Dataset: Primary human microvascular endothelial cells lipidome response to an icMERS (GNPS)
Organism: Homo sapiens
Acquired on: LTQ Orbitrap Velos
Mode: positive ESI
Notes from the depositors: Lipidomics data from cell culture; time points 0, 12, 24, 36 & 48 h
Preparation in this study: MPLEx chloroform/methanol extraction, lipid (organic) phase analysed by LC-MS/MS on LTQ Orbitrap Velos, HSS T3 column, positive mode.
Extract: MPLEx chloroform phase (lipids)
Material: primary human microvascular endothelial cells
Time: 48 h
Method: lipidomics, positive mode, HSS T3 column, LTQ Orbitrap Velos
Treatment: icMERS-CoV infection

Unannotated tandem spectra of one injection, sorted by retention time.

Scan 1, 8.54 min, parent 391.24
289.1770 28
306.1798 54
307.1836 70
308.1660 2
373.2336 2
391.2437 100

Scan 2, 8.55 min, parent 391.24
223.1386 3
289.2086 100
306.2539 59
307.2346 59
308.1940 8
316.2701 2
362.3133 3
363.2771 3
373.2883 11

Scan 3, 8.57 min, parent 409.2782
123.1469 7
149.1664 4
255.1745 8
297.1891 13
307.2759 4
308.1410 5
309.3145 6
311.2935 7
321.2818 5
327.1916 8
335.2724 10
336.1931 10
349.1987 11
351.2884 10
363.2618 6
364.4484 6
373.2823 14
374.2976 5
391.2021 100
392.2059 74
393.2145 6
394.2234 21

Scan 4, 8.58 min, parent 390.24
223.1161 4
306.2047 100
307.1624 17
362.2343 5
372.2906 6

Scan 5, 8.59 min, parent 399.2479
199.0673 15
299.1777 100
343.1441 2

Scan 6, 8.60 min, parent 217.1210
95.0484 7
95.0848 1
107.0484 1
123.0798 1
133.0641 1
135.0797 3
147.0798 7
149.0591 3
159.0797 1
161.0591 2
161.0954 9
161.1318 1
171.0797 1
174.0663 2
175.1109 6
175.1470 1
188.0822 1
189.0901 17
189.1267 7
199.1102 1
202.0981 2
217.1213 100

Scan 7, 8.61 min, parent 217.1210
85.1190 3
91.1254 3
95.0978 13
119.0784 5
121.1106 4
129.0732 3
133.0913 7
135.1072 17
138.1284 7
145.1165 3
149.0724 16
155.1648 10
157.1867 4
159.1490 11
161.1594 29
173.1709 9
175.1590 39
176.0949 4
189.1497 100
199.1894 47
215.2191 3

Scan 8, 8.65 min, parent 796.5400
121.0641 13
131.0697 14
133.0853 100
147.0798 13
149.0956 5
165.0903 18
167.1060 4
175.0957 9
177.1112 31
191.1058 6
193.1215 4
209.1163 8
211.1317 5
221.1372 6
233.1889 44
235.1315 4
259.2044 10
277.2149 84
303.2306 5
321.2409 11
779.5134 5
796.5383 8

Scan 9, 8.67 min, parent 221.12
99.0434 1
119.0485 1
133.1005 1
135.0799 1
137.0592 3
147.0797 1
149.0592 1
151.0748 1
151.1110 1
161.0951 1
161.1322 1
163.1114 1
165.0539 14
165.0906 1
175.1109 2
179.1058 5
193.0856 1
193.1216 8
203.1063 2
203.1423 2
203.1786 1
221.1165 100

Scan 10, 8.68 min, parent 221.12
99.0906 6
109.1335 2
111.1435 3
119.0583 5
121.1113 3
133.0762 6
135.1140 3
137.1194 6
149.1180 5
151.0950 7
161.1898 8
163.1440 15
165.0411 100
175.1167 8
177.2088 4
179.1164 12
193.1324 17
203.1191 80

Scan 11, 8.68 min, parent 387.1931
101.0590 4
105.0692 21
175.0146 44
227.0461 4
231.0769 15
275.0666 20
331.1288 100
387.1897 4

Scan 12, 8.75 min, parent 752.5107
121.0642 21
122.0674 5
131.0697 9
133.0854 100
134.0886 17
147.0799 17
148.0834 7
149.0955 8
163.1112 4
165.0904 20
166.0938 7
175.0957 5
177.1114 22
178.1146 5
191.1060 6
209.1161 6
233.1890 51
234.1925 38
259.2054 6
260.2076 4
277.2151 61
278.2183 52

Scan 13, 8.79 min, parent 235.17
85.0997 4
97.0766 24
111.0779 9
113.0280 15
123.1408 7
135.0758 28
137.0816 10
147.1808 5
149.1191 5
151.0821 27
161.0862 12
163.1298 4
165.1020 53
167.0456 9
175.0979 12
177.1208 7
179.0585 41
189.1422 13
191.1534 5
193.1500 15
207.1903 15
217.1480 100

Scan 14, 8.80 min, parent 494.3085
102.1064 4
103.1042 3
209.1414 5
381.3150 4
392.3747 2
393.2662 7
477.2807 100
477.9456 2

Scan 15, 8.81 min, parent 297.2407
95.0849 9
99.0910 26
109.1006 32
121.1006 9
123.1163 19
135.1162 7
137.0954 11
139.1111 10
140.1428 27
147.0799 14
149.1318 21
151.1474 9
175.0746 25
177.0904 8
203.1786 9
233.2254 16
243.2094 8
251.2362 17
261.2204 18
269.0796 16
279.2305 100
297.2376 8

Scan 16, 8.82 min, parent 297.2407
99.1109 6
109.1103 3
140.1635 6
155.1199 4
175.0754 7
233.1970 9
241.1692 2
243.1945 2
251.2106 11
261.2038 10
279.2270 100
280.2362 3
297.2390 4

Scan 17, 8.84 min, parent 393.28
308.1955 32
309.1989 100
375.2455 60

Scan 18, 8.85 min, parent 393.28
308.2439 5
309.2468 12
374.3961 14
375.3077 100
376.2809 32

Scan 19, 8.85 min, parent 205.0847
123.1298 6
137.1278 3
149.1196 100
159.1597 2
187.2264 25

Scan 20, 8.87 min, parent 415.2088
91.0495 3
119.0469 100
126.9938 5
133.0220 5
247.1107 3
277.0773 5
279.1299 3
295.0888 21
397.2360 6

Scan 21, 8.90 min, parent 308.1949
102.0906 3
207.1118 53
224.1384 32
225.1227 2
290.1850 4
291.1689 2
308.1952 100

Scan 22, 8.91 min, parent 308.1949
207.1592 100
224.1734 42
225.1393 11
271.0285 2
290.2751 20
291.2375 16

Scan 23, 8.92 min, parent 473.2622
281.0268 5
283.2008 10
360.2774 7
361.1562 10
371.2142 12
372.2426 16
373.2440 5
387.2211 18
399.3710 6
408.7758 22
413.4607 5
415.3138 8
417.2555 22
425.4541 5
427.3621 8
428.2347 5
437.3470 5
454.3797 13
455.2837 35
456.2121 23
464.7063 100
465.3548 11

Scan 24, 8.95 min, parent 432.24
195.2300 2
204.1627 5
216.2427 3
234.1653 4
261.2049 2
266.2891 2
267.2036 3
292.2743 2
330.2345 3
369.3307 4
372.3776 5
374.2539 4
375.3763 2
376.2691 3
386.2209 6
387.2120 100
396.3795 3
397.2876 4
400.4826 3
414.3777 36
415.2418 98
423.7166 11

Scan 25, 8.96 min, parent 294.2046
127.1377 3
149.1209 3
221.0720 69
221.8719 3
236.1687 2
238.0898 4
250.2017 2
258.2668 4
276.2360 46
277.1623 100

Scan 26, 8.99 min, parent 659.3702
337.3316 7
353.2890 7
377.4607 7
392.3394 10
408.4775 8
469.3621 9
520.3979 30
546.4861 7
547.4399 100
557.4431 7
585.4677 11
599.5736 16
601.3259 16
613.6378 8
614.4323 7
616.1182 10
624.2804 8
627.5020 15
629.5501 11
641.5005 75
642.5468 42
651.3517 7

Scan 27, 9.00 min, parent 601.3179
101.0590 15
102.0906 4
111.0434 49
129.0540 48
147.0645 6
183.1007 41
184.1688 2
201.1114 100
216.1222 5
217.1251 2
255.1581 19
311.1479 4
329.1578 4
401.2150 6

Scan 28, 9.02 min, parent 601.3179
183.1029 3
201.0913 22
311.1199 2
329.1237 13
383.1690 7
401.2243 58
419.2328 3
455.2537 2
511.2429 10
529.2433 100
565.3271 3
583.3069 30

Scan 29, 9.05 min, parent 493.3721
102.1271 100

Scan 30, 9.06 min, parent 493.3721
102.1326 82
361.1208 3
363.2043 3
374.3525 3
375.1968 6
380.3407 7
381.2482 9
392.2150 100
394.3488 3
405.3277 3
417.1235 5
419.3393 5
433.2812 11
435.3145 15
447.3225 5
448.2683 12
457.3456 7
461.3162 5
463.3766 4
475.3582 59
476.3035 21
484.8679 12

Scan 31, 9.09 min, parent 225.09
105.0327 5
165.0691 22
197.0952 100
225.0900 68

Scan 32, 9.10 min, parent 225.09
109.1208 9
113.0892 4
123.1619 18
125.1379 4
127.0983 7
139.0571 3
141.1661 6
155.1246 13
163.2130 3
165.1314 25
167.1444 17
169.1639 10
189.1645 10
193.1397 3
197.1075 69
207.1691 100
208.2529 6

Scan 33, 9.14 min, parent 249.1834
109.0908 4
123.1378 2
127.1360 3
135.0916 12
149.0751 10
151.1616 4
161.1815 4
163.1834 4
165.1300 3
175.2151 15
176.1360 3
177.2138 3
179.1246 13
189.1892 4
193.1280 17
203.2491 6
205.2522 2
207.1964 4
221.2435 3
231.1694 100
231.8304 4

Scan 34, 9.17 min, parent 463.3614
309.2859 4
351.2176 5
355.0655 4
376.2599 100
387.4087 6
389.3459 5
390.3541 6
393.2473 4
403.2620 9
405.3327 19
406.5004 4
407.1250 36
417.2658 7
418.3209 7
419.3784 4
421.2834 4
427.3174 10
428.3106 5
431.2354 6
445.2285 84
446.1876 63
454.4277 7

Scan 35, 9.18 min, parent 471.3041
102.1217 13
123.1248 3
133.0643 4
165.0929 2
177.1403 4
184.1775 7
193.0528 2
271.1534 3
277.2354 11
302.2528 6
321.2621 4
331.2484 3
359.2219 100
359.8525 2
371.2452 17
385.1728 11
424.3525 14
427.3089 3
428.3820 3
453.3921 7
454.3229 2

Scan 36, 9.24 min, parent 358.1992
161.0756 4
173.1462 3
191.0870 100
302.1854 18
313.2575 2
323.1967 3
340.2841 6
341.2637 6
344.2805 3

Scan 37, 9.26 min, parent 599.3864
159.0858 7
166.1650 4
184.1359 36
202.0389 3
216.0937 58
298.1888 100
302.1810 25
385.3111 53
416.2025 25
424.3676 6
459.4863 3
467.3474 52
499.3100 34
538.3796 5
539.3752 4
541.4742 4
554.4143 3
564.3821 3
567.4639 3
581.3922 18
582.3583 10
590.8713 3

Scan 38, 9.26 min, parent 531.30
105.0693 3
116.1064 5
121.0641 10
133.0852 40
147.0791 2
165.0904 24
177.1113 18
191.1059 3
209.1160 13
233.1889 7
235.1318 2
255.1575 3
271.1529 6
277.2150 30
283.1870 2
315.1785 4
321.2399 6
359.2044 100
471.3290 58

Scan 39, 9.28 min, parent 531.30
471.3748 12
513.5479 13
514.3566 100

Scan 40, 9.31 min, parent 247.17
125.0956 2
135.0799 5
149.0591 8
149.0954 5
161.0954 2
163.0747 2
163.1111 5
173.0953 2
175.1113 3
177.0902 14
187.1110 2
189.1267 4
191.1059 21
191.1432 2
201.1265 5
203.1421 2
205.1212 2
219.1372 3
219.1733 2
229.1219 2
229.1577 12
247.1680 100

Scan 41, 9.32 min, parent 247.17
123.1341 3
125.0881 7
135.1158 14
147.1925 2
149.1083 19
151.0962 5
159.1500 3
161.1210 3
163.1830 8
173.1982 7
175.1556 9
177.1034 39
187.1267 6
189.1433 20
191.1186 85
201.1581 8
203.2534 9
205.0908 7
219.1228 18
229.1965 100

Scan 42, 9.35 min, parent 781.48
219.2052 12
277.2493 6
389.3889 14
390.2722 100
392.3403 6
406.2478 6
409.2093 7
553.3854 5
651.4947 8
665.4053 4
707.3995 6
721.4502 6
723.5295 7
735.6135 6
736.4716 13
737.2104 4
746.4386 6
750.8687 7
751.6067 6
763.5090 36
764.4559 26
772.8519 12

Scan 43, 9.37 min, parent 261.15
115.0906 7
123.0933 4
135.0558 4
139.0707 15
149.0887 10
163.1375 3
173.2171 4
175.1509 6
177.1642 8
185.2055 19
187.2133 6
189.1047 3
191.1370 18
198.1825 14
201.1266 8
203.1091 10
205.0558 14
215.1786 36
217.1392 7
219.1840 9
233.1761 15
243.1868 100

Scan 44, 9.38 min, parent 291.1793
109.1128 5
123.1071 5
149.0817 14
151.1375 11
163.1469 5
169.1202 24
177.1488 4
179.1731 8
189.1113 4
203.0996 4
207.0982 6
217.1512 6
221.1680 24
231.1762 5
233.2686 5
235.1283 21
245.1885 10
249.1653 6
255.2253 5
263.1958 5
273.1929 100
274.0033 6

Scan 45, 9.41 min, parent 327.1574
149.0592 22
177.0539 8
177.0902 3
205.0850 100
281.1159 3
309.1471 45

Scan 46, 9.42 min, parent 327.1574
149.0785 13
205.1090 100
250.9522 2
309.1766 42

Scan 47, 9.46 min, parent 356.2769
205.1316 2
227.1272 100
233.1464 2
234.1377 5
288.2369 2
300.1754 7
311.3638 2
321.3721 9
338.3999 24
339.2607 70

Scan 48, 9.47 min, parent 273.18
109.1267 2
135.1586 3
149.0850 9
151.1266 7
163.2051 4
177.2265 3
199.1332 2
203.1821 6
213.2592 3
215.2285 8
217.1285 17
227.1755 4
229.2717 7
231.2316 9
237.2274 2
245.1870 13
255.2311 100
256.2363 3

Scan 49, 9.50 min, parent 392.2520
207.1119 6
224.1386 3
308.1953 100
374.2419 40
392.2524 20

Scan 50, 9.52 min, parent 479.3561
130.0915 2
142.9945 2
147.8683 2
149.0354 3
161.0358 9
163.0513 28
165.0668 4
179.0461 23
189.0305 3
193.0617 58
195.7903 2
245.0942 3
273.0253 4
308.1955 44
329.7924 2
367.0699 5
369.1816 4
374.2421 26
392.2526 66
400.1162 2
423.1315 100
447.1692 11

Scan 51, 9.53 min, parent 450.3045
204.1007 7
291.8947 3
308.1956 61
322.8338 4
374.2412 41
377.2597 8
392.2522 100

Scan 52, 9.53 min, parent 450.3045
376.3897 2
377.2706 2
390.3349 2
392.3020 100
394.2414 3
405.2901 9
415.3700 3
431.3740 4
432.4016 19
433.4057 5

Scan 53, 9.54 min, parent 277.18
109.1080 3
123.1624 3
135.0896 3
137.0883 3
149.0674 14
151.1859 4
155.0869 48
165.0617 12
179.1711 5
191.0426 4
193.0447 19
203.1334 6
217.2078 3
219.1569 5
221.1131 100
231.1474 10
233.1809 8
235.2219 4
241.2205 6
249.1892 7
259.1642 69
277.1786 15

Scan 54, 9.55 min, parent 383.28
111.0434 6
119.0485 22
121.0642 43
133.0854 29
147.0799 6
149.0227 5
149.0592 19
149.0959 4
163.1112 5
165.0904 57
177.1113 8
183.1006 4
191.1062 3
209.1163 19
227.1268 4
233.1891 8
261.1465 4
271.1527 100
277.2149 11
327.0764 4
347.2565 4
383.2774 25

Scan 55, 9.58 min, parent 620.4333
121.0641 22
131.0697 7
133.0852 100
147.0797 16
149.0956 4
163.1115 3
165.0903 31
167.1059 4
175.0955 4
177.1112 30
191.1057 7
193.1211 3
209.1162 14
211.1321 4
221.1376 5
233.1888 47
235.1315 3
259.2043 8
277.2149 92
321.2411 10
491.2830 5
603.4077 5

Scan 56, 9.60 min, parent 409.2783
123.0585 5
140.1812 5
183.1733 4
193.1746 4
279.3233 6
287.2674 5
293.2061 4
297.2324 4
309.3239 4
321.3297 7
331.1463 4
335.3773 7
336.4018 4
349.3014 10
351.3317 7
353.3146 7
363.3303 13
364.3573 6
373.2980 13
381.3332 4
391.2600 100
392.3167 52

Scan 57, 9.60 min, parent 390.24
223.1829 4
306.2307 100
307.1775 16
362.3028 5
372.3149 5

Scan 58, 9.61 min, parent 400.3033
98.9834 11
100.8754 4
101.0953 13
102.0986 9
140.9561 4
143.0094 27
165.0906 9
199.0722 100
200.0754 49
243.0959 7
256.1120 5
271.1513 11
299.1587 14
300.1628 18
305.7894 5
311.0092 5
329.1026 4
330.3600 4
344.1291 6
355.2137 5
359.7878 4

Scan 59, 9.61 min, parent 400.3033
199.0697 4
200.1712 2
299.2146 15
300.1799 26
382.2219 4
383.3082 100

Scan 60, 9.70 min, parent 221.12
119.0486 1
135.0803 1
137.0592 3
147.0798 1
149.0593 1
151.0749 1
151.1111 1
161.0954 1
165.0540 14
165.0906 2
175.1112 2
179.1060 5
193.0854 1
193.1217 8
203.1061 1
203.1426 1
203.1783 1
221.1166 100
